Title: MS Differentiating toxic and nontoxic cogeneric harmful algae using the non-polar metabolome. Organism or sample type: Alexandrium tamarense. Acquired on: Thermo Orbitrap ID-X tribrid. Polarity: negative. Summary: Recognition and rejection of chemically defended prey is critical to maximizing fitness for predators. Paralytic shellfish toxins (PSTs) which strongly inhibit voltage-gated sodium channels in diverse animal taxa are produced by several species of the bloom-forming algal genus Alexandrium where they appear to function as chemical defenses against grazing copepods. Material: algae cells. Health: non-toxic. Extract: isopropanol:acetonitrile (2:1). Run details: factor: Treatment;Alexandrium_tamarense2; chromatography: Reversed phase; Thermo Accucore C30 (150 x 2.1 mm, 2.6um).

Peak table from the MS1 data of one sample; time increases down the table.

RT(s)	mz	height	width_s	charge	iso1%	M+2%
61	371.244	6.8e5	25	-	-	-
61	301.202	6.8e5	10	-	-	-
61	425.255	6.3e5	18	-	-	-
61	497.276	4.3e5	17	-	-	-
61	391.180	4.1e5	14	-	-	-
61	464.287	2.4e5	6	-	-	-
61	472.264	1.8e5	16	-	-	-
62	355.212	1.0e6	15	-	-	-
62	1114.712	8.3e5	23	-	-	-
62	457.281	6.8e5	17	-	-	-
62	695.465	5.0e5	12	-	-	-
62	337.202	2.7e5	12	-	-	-
62	462.964	2.5e5	8	-	-	-
62	437.201	1.9e5	8	-	-	-
62	639.375	1.7e5	19	-	-	-
62	413.255	9.9e5	17	1	27	-
62	369.228	9.4e5	16	1	29	-
62	684.433	7.6e5	12	-	-	-
62	1009.705	5.0e5	5	1	52	-
62	453.286	4.8e5	28	-	-	-
62	483.297	4.6e5	30	1	35	-
62	443.302	3.4e5	28	-	-	-
62	569.333	3.4e5	23	1	30	-
62	686.430	2.4e5	10	-	-	-
62	645.349	1.7e5	8	-	-	-
62	486.280	1.7e5	15	-	-	-
63	383.244	1.1e6	27	-	-	-
63	427.234	8.4e5	22	-	-	-
63	281.176	6.3e5	9	1	23	-
63	669.349	1.6e5	13	-	-	-
64	455.265	7.0e5	18	-	-	-
64	359.244	4.2e5	11	-	-	-
64	511.292	3.8e5	20	1	42	-
64	409.260	3.7e5	19	-	-	-
64	599.343	3.2e5	21	-	-	-
64	537.308	2.0e5	14	-	-	-
64	287.223	2.0e5	8	-	-	-
64	609.328	1.8e5	10	-	-	-
64	642.290	5.2e5	10	-	-	-
64	284.195	4.8e5	8	-	-	-
64	295.192	4.3e5	10	-	-	-
64	1068.706	3.1e5	13	-	-	-
64	429.286	2.8e5	29	-	-	-
64	539.324	2.7e5	35	-	-	-
64	351.217	2.3e5	13	-	-	-
64	644.287	2.1e5	9	-	-	-
64	420.251	2.1e5	8	-	-	-
64	227.165	1.9e5	8	-	-	-
64	307.192	1.7e5	27	-	-	-
65	385.259	1.0e6	20	-	-	-
65	397.260	9.0e5	29	1	25	-
65	257.176	7.5e5	11	1	15	-
65	469.281	6.3e5	21	1	38	-
65	1158.622	6.3e5	6	-	-	-
65	499.292	4.5e5	25	-	-	-
65	655.338	4.1e5	5	1	39	-
65	769.316	2.3e5	6	-	-	-
65	1115.715	2.3e5	12	-	-	-
65	766.297	2.1e5	7	-	-	-
65	472.300	1.8e5	14	-	-	-
65	639.338	1.8e5	15	-	-	-
65	601.359	1.6e5	29	-	-	-
65	1113.708	1.2e6	13	-	-	-
65	427.270	7.2e5	28	1	31	-
65	493.318	5.6e5	10	-	-	-
65	315.218	4.6e5	10	-	-	-
65	645.309	4.5e5	8	1	31	38
65	509.313	2.5e5	32	-	-	-
65	479.302	1.8e5	33	-	-	-
66	439.270	5.9e5	24	1	25	-
66	652.319	4.1e5	10	1	37	-
66	481.281	3.9e5	17	-	-	-
66	638.354	3.6e5	15	1	35	-
66	219.103	2.8e5	7	-	-	-
66	515.324	2.7e5	25	-	-	-
66	387.286	2.2e5	5	-	-	-
66	373.202	1.8e5	11	-	-	-
66	709.359	1.8e5	7	-	-	-
66	293.176	8.0e5	8	1	21	-
66	337.238	6.5e5	10	-	-	-
66	1067.702	5.0e5	12	-	-	-
66	513.308	4.9e5	30	-	-	-
66	495.297	3.0e5	29	-	-	-
66	583.348	3.0e5	40	-	-	-
66	309.153	2.6e5	10	-	-	-
66	386.263	2.5e5	9	-	-	-
66	1069.700	2.0e5	10	-	-	-
66	335.223	1.9e5	8	-	-	-
67	843.467	1.8e5	7	-	-	-
67	365.233	2.7e5	17	-	-	-
67	581.333	2.4e5	16	-	-	-
67	494.321	1.9e5	9	-	-	-
68	699.158	2.5e5	15	1	52	-
68	807.490	2.2e5	15	-	-	-
68	988.526	1.7e5	19	-	-	-
68	373.259	2.9e5	6	-	-	-
68	557.333	2.6e5	30	1	40	-
68	512.961	2.1e5	12	-	-	-
69	471.297	5.3e5	29	-	-	-
69	527.324	4.1e5	33	-	-	-
69	613.359	2.1e5	34	-	-	-
70	269.130	4.6e5	6	-	-	-
70	442.289	2.3e5	31	-	-	-
70	1123.649	2.7e5	7	-	-	-
70	267.114	1.8e5	6	-	-	-
70	1133.679	1.6e5	6	-	-	-
71	299.223	8.1e5	13	-	-	-
71	499.172	3.6e5	8	-	-	-
71	421.155	2.4e5	8	-	-	-
72	677.281	5.2e5	10	-	-	-
72	679.278	2.1e5	10	1	45	-
72	719.340	1.9e5	5	-	-	-
72	1124.653	1.9e5	7	-	-	-
72	423.275	3.0e5	31	-	-	-
72	174.829	2.8e5	17	-	-	-
73	687.310	5.2e5	10	1	35	-
73	801.288	3.6e5	8	1	43	-
73	172.832	2.5e5	24	-	-	-
73	168.836	7.1e5	23	-	-	-
73	368.252	3.4e5	13	-	-	-
74	1101.708	1.9e5	6	1	75	-
75	399.275	1.1e6	24	-	-	-
75	170.833	9.5e5	24	-	-	-
75	172.830	5.2e5	25	-	-	-
75	384.124	1.7e5	8	-	-	-
75	197.808	1.1e6	2	-	-	-
75	255.197	7.9e5	9	1	19	-
75	195.811	7.3e5	3	-	-	-
75	199.805	4.9e5	2	-	-	-
75	552.319	1.7e5	10	-	-	-
76	437.291	3.4e5	24	1	30	-
76	722.358	2.8e5	8	-	-	-
76	345.183	1.7e5	16	-	-	-
76	441.286	7.8e5	33	-	-	-
76	329.233	6.1e5	12	-	-	-
76	723.375	3.2e5	14	1	44	-
76	625.359	1.8e5	22	-	-	-
77	425.291	8.8e5	43	-	-	-
77	467.302	4.3e5	29	1	27	-
77	541.339	3.1e5	41	-	-	-
77	502.339	2.6e5	8	-	-	-
77	413.291	5.7e5	28	1	27	-
77	571.348	2.4e5	47	1	39	-
77	1119.645	2.4e5	4	1	46	-
77	518.968	1.7e5	4	-	-	-
78	208.098	6.6e5	7	-	-	-
78	562.956	7.5e5	7	-	-	-
78	511.329	4.6e5	48	-	-	-
78	315.254	2.0e5	11	-	-	-
79	381.264	1.1e6	19	1	24	-
79	709.321	4.9e5	9	1	35	-
79	497.313	4.7e5	38	-	-	-
79	289.181	3.6e5	14	1	25	-
79	673.344	3.2e5	7	1	52	-
79	400.279	2.9e5	24	-	-	-
79	553.340	2.8e5	36	-	-	-
79	787.337	2.6e5	8	1	56	-
80	499.329	4.2e5	49	-	-	-
80	323.223	7.5e5	10	1	18	-
80	415.270	6.0e5	17	1	28	-
80	554.333	3.7e5	9	1	37	-
80	426.294	2.8e5	21	-	-	-
80	473.313	1.9e5	10	-	-	-
81	343.249	1.0e6	11	1	22	-
81	215.165	3.4e5	9	-	-	-
81	486.316	2.0e5	11	-	-	-
82	312.226	3.6e5	13	-	-	-
82	269.213	3.5e5	9	1	19	-
82	387.275	3.2e5	15	-	-	-
82	627.375	2.2e5	37	-	-	-
83	455.302	7.7e5	34	-	-	-
83	412.279	1.9e5	25	-	-	-
83	415.249	1.8e5	13	-	-	-
83	507.338	2.8e5	4	-	-	-
83	271.228	1.7e5	10	-	-	-
84	545.254	7.6e5	8	-	-	-
84	536.345	6.2e5	9	1	23	-
84	309.207	4.2e5	11	-	-	-
84	529.339	2.5e5	35	-	-	-
84	461.276	1.9e5	9	-	-	-
85	463.271	8.0e5	15	-	-	-
85	833.403	6.5e5	8	1	34	-
85	357.264	4.8e5	17	-	-	-
85	329.270	2.5e5	13	-	-	-
85	469.237	4.0e5	12	-	-	-
85	509.277	3.4e5	8	1	40	-
85	456.305	2.3e5	37	-	-	-
86	623.268	4.3e5	7	1	40	-
86	370.268	3.3e5	23	-	-	-
86	546.257	2.4e5	8	-	-	-
86	293.213	8.1e5	8	1	24	-
86	485.313	5.1e5	32	-	-	-
86	337.238	4.2e5	11	-	-	-
86	1127.724	3.7e5	7	1	48	-
86	401.291	3.3e5	19	-	-	-
86	547.251	2.4e5	7	-	-	-
86	395.199	1.7e5	12	-	-	-
87	395.280	7.5e5	30	-	-	-
87	507.338	4.4e5	3	-	-	-
87	669.258	3.8e5	7	-	-	-
87	585.364	2.2e5	52	1	35	-
87	821.452	2.1e5	4	1	47	-
87	277.145	1.8e5	6	-	-	-
87	291.197	1.1e6	8	1	28	-
87	411.275	6.6e5	35	-	-	-
87	229.181	3.7e5	10	-	-	-
87	558.328	3.4e5	6	1	28	-
87	464.274	3.0e5	8	-	-	-
88	645.343	2.2e5	14	-	-	-
88	593.242	1.9e5	10	-	-	-
89	396.284	2.1e5	18	-	-	-
89	317.212	1.8e5	13	-	-	-
90	671.274	3.6e5	8	-	-	-
90	315.196	1.8e5	11	-	-	-
90	309.174	1.1e6	8	1	20	-
90	612.953	6.7e5	13	1	13	-
90	419.221	2.6e5	9	-	-	-
91	197.808	1.0e6	3	-	-	-
91	195.811	7.3e5	3	-	-	-
91	199.805	4.2e5	4	-	-	-
91	415.307	2.2e5	17	-	-	-
91	721.365	1.9e5	5	-	-	-
92	547.269	7.2e5	8	1	34	33
92	671.349	4.7e5	7	1	45	-
92	289.181	4.0e5	7	-	-	-
92	823.467	3.6e5	6	1	47	-
92	511.292	3.5e5	8	-	-	-
92	546.743	1.7e5	7	-	-	-
92	496.305	2.5e5	4	-	-	-
92	597.364	2.2e5	33	-	-	-
93	625.284	5.4e5	7	1	42	-
93	422.255	4.8e5	7	1	31	-
93	556.349	4.2e5	7	1	33	-
93	376.249	2.1e5	7	-	-	-
93	609.364	1.7e5	25	-	-	-
93	384.283	1.1e6	9	-	-	-
93	409.296	1.1e6	29	1	30	-
93	490.243	2.7e5	6	-	-	-
93	1018.633	2.5e5	5	1	60	-
93	536.233	2.3e5	6	-	-	-
93	567.353	2.2e5	44	-	-	-
93	470.321	1.9e5	23	-	-	-
94	412.226	2.2e5	6	-	-	-
94	933.434	1.9e5	7	-	-	-
94	543.750	1.7e5	6	-	-	-
94	967.669	1.7e5	6	1	69	-
94	544.745	6.7e5	7	-	-	-
94	446.313	4.6e5	7	1	27	-
94	574.321	2.2e5	6	-	-	-
95	540.749	6.9e5	7	1	18	-
95	497.274	2.5e5	12	-	-	-
95	481.258	2.0e5	8	-	-	-
95	496.306	1.8e5	3	-	-	-
95	351.254	1.7e5	8	-	-	-
95	538.751	1.7e5	7	-	-	-
96	542.747	1.0e6	7	-	-	-
96	1365.976	2.0e5	27	-	-	-
97	353.200	7.0e5	8	1	19	-
97	463.217	2.0e5	7	-	-	-
97	341.212	6.1e5	11	1	23	-
98	359.222	3.4e5	16	-	-	-
98	295.228	3.2e5	8	-	-	-
98	546.344	3.4e5	3	-	-	-
98	293.179	3.3e5	2	-	-	-
99	293.213	2.9e5	8	-	-	-
99	565.374	1.7e5	22	-	-	-
100	263.166	3.9e5	7	-	-	-
100	355.019	2.0e5	4	-	-	-
101	397.227	3.1e5	8	-	-	-
101	598.333	2.7e5	8	-	-	-
101	435.312	5.9e5	6	1	21	-
102	674.352	7.0e5	8	-	-	-
102	299.259	2.7e5	7	-	-	-
102	249.150	1.7e5	7	-	-	-
102	439.307	1.1e6	10	-	-	-
102	427.307	9.3e5	33	1	34	-
102	546.345	9.1e5	4	1	41	-
102	465.323	3.6e5	10	1	38	-
102	537.345	2.6e5	15	-	-	-
102	720.344	2.6e5	7	1	37	-
102	357.292	1.8e5	4	-	-	-
102	523.329	1.8e5	9	-	-	-
102	422.328	1.6e5	4	-	-	-
103	371.280	1.0e6	8	1	25	-
103	513.344	5.9e5	29	1	34	-
103	442.326	5.4e5	17	-	-	-
103	448.261	3.1e5	6	1	40	39
103	515.360	2.5e5	17	-	-	-
103	521.349	2.3e5	18	-	-	-
103	570.372	2.1e5	10	-	-	-
103	1729.099	2.1e5	4	1	123	75
103	788.975	2.0e5	4	-	-	-
103	596.336	1.1e6	7	1	37	-
103	481.318	4.0e5	41	-	-	-
103	454.326	2.9e5	16	-	-	-
103	675.355	2.6e5	9	-	-	-
103	641.390	2.2e5	39	-	-	-
103	535.365	1.8e5	9	-	-	-
104	365.269	1.1e6	6	1	24	-
104	455.338	1.0e6	10	1	28	-
104	457.318	7.2e5	10	1	32	-
104	886.551	6.4e5	6	1	61	-
104	468.342	4.1e5	8	-	-	-
104	479.339	3.7e5	28	-	-	-
104	451.307	3.4e5	14	-	-	-
104	471.333	3.4e5	26	1	35	-
104	440.310	3.2e5	9	-	-	-
104	424.315	3.0e5	19	-	-	-
104	599.380	2.6e5	21	1	33	-
104	393.228	2.6e5	7	-	-	-
104	1144.680	2.2e5	6	1	91	-
104	243.197	1.8e5	18	-	-	-
104	629.390	1.7e5	4	-	-	-
104	433.181	5.7e5	6	1	42	-
104	555.353	3.6e5	41	1	40	-
104	683.401	2.9e5	8	1	44	-
104	542.379	2.4e5	29	-	-	-
104	173.435	2.3e5	15	-	-	-
104	501.287	1.8e5	9	-	-	-
105	539.360	6.7e5	18	-	-	-
105	385.259	4.5e5	7	1	19	-
105	357.301	3.6e5	7	-	-	-
105	651.411	2.4e5	10	-	-	-
105	421.296	2.4e5	6	-	-	-
105	501.344	2.4e5	8	-	-	-
105	623.380	2.0e5	13	-	-	-
105	702.442	2.0e5	4	-	-	-
105	711.501	1.8e5	3	-	-	-
106	577.301	7.1e5	7	1	41	-
106	703.439	6.6e5	5	1	50	-
106	509.349	5.0e5	18	-	-	-
106	381.243	4.5e5	6	1	32	-
106	673.415	2.2e5	4	-	-	-
106	655.406	2.2e5	23	-	-	-
106	666.386	6.8e5	7	1	44	-
106	559.312	5.7e5	6	1	34	-
106	504.147	1.9e5	6	-	-	-
107	423.312	1.1e6	18	-	-	-
107	250.145	4.2e5	6	-	-	-
107	421.221	2.7e5	4	-	-	-
107	392.248	7.6e5	6	1	26	-
107	311.259	5.2e5	6	1	24	-
107	707.378	2.7e5	4	-	-	-
107	523.350	2.3e5	5	-	-	-
108	520.350	7.3e5	6	1	30	-
108	691.349	6.9e5	10	1	54	-
109	565.378	1.0e6	3	1	16	-
109	379.285	5.4e5	7	1	35	-
109	170.833	4.3e5	3	-	-	-
109	499.269	2.4e5	5	-	-	-
109	611.356	2.1e5	7	-	-	-
109	481.258	3.2e5	6	-	-	-
109	719.365	2.3e5	4	-	-	-
109	543.355	2.0e5	48	-	-	-
109	172.830	2.0e5	4	-	-	-
109	641.336	1.9e5	8	-	-	-
109	683.347	1.8e5	7	-	-	-
110	313.239	1.0e6	10	1	20	-
110	371.316	6.3e5	9	1	23	-
110	523.365	6.2e5	30	-	-	-
110	429.322	6.1e5	12	1	30	-
110	353.215	5.3e5	4	-	-	-
110	484.337	3.8e5	15	-	-	-
110	506.162	3.6e5	5	-	-	-
110	313.275	3.5e5	7	-	-	-
110	449.236	3.0e5	4	-	-	-
110	653.301	2.9e5	8	1	35	-
110	540.364	2.2e5	20	-	-	-
110	621.400	1.6e5	25	-	-	-
110	443.338	7.4e5	10	1	34	-
110	527.360	7.0e5	17	1	32	-
110	395.244	4.9e5	7	-	-	-
110	423.236	4.0e5	6	-	-	-
110	349.205	3.8e5	4	-	-	-
110	639.411	3.5e5	16	1	37	-
110	641.427	3.5e5	7	-	-	-
110	581.369	3.1e5	7	-	-	-
110	695.437	2.4e5	15	-	-	-
110	629.427	2.1e5	24	-	-	-
110	727.464	1.8e5	25	-	-	-
111	453.323	8.1e5	24	-	-	-
111	608.380	7.6e5	5	1	32	-
111	553.376	7.3e5	28	1	39	-
111	507.274	6.9e5	4	1	45	-
111	469.318	6.0e5	39	-	-	-
111	597.400	5.8e5	31	-	-	-
111	385.215	5.6e5	4	1	27	31
111	495.334	5.3e5	44	1	36	-
111	551.360	2.6e5	6	-	-	-
111	487.365	2.5e5	8	-	-	-
111	305.216	2.3e5	5	-	-	-
111	909.449	2.2e5	4	-	-	-
111	486.353	2.2e5	8	-	-	-
111	739.464	2.2e5	7	-	-	-
111	667.406	2.1e5	7	-	-	-
111	640.451	1.9e5	8	-	-	-
111	751.500	1.8e5	4	-	-	-
111	637.372	1.7e5	7	-	-	-
111	397.169	1.6e5	5	-	-	-
112	483.334	1.1e6	24	-	-	-
